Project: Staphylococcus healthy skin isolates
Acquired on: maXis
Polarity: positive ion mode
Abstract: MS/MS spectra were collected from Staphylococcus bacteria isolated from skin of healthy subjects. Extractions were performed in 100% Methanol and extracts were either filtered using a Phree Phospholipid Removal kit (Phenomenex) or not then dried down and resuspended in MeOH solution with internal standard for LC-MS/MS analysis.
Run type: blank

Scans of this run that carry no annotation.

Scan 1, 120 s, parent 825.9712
m/e | RA
247.879 | 13.6
265.910 | 14.4
274.922 | 18.0
337.889 | 15.3
433.913 | 13.8
469.912 | 14.2
471.898 | 16.5
693.937 | 13.4
695.936 | 15.9
825.959 | 100.0

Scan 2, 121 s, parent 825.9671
m/e | RA
233.081 | 9.2
275.949 | 8.9
335.954 | 8.9
357.910 | 8.9
359.919 | 9.5
449.926 | 11.6
469.924 | 12.4
581.892 | 9.2
693.944 | 10.8
825.959 | 100.0

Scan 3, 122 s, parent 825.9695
m/e | RA
245.893 | 100.0
267.000 | 29.8
268.882 | 28.3
347.253 | 28.8
433.949 | 61.1
498.904 | 35.3
581.833 | 29.8
581.932 | 44.4
582.910 | 36.4
695.944 | 52.5

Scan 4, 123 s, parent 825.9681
m/e | RA
219.108 | 7.9
245.899 | 7.4
250.876 | 5.9
251.083 | 6.8
263.903 | 12.3
271.107 | 8.7
339.906 | 8.0
526.836 | 7.3
582.820 | 6.1
825.964 | 100.0

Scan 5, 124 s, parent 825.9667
m/e | RA
247.878 | 17.1
337.897 | 18.8
449.920 | 17.6
504.909 | 8.7
522.897 | 10.4
545.970 | 10.1
581.910 | 14.1
582.554 | 10.0
693.954 | 16.0
825.965 | 100.0

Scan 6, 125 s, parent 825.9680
m/e | RA
263.899 | 11.5
337.902 | 12.0
357.894 | 9.5
376.835 | 10.4
581.920 | 15.4
583.914 | 14.4
693.946 | 17.2
729.616 | 9.8
822.021 | 9.9
825.965 | 100.0

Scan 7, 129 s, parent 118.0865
m/e | RA
118.064 | 30.5
118.087 | 100.0

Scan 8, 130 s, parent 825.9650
m/e | RA
265.900 | 16.3
301.889 | 15.2
339.869 | 15.2
351.945 | 14.9
357.906 | 18.4
469.909 | 48.5
581.946 | 33.1
673.896 | 15.2
693.935 | 28.3
825.957 | 100.0

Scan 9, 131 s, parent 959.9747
m/e | RA
228.896 | 21.6
247.924 | 23.1
250.906 | 18.0
291.233 | 22.4
535.743 | 20.0
693.953 | 19.2
752.090 | 19.6
957.771 | 19.2
957.984 | 100.0
959.965 | 95.3

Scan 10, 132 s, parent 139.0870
m/e | RA
109.078 | 9.9
111.076 | 7.4
121.054 | 7.3
121.079 | 27.0
139.089 | 100.0

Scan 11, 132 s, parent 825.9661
m/e | RA
198.131 | 9.7
243.057 | 9.0
244.870 | 7.9
245.894 | 8.1
268.855 | 10.3
337.952 | 9.7
388.876 | 8.7
581.925 | 10.9
693.953 | 12.9
825.968 | 100.0

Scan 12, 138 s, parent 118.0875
m/e | RA
99.007 | 13.7
118.089 | 100.0
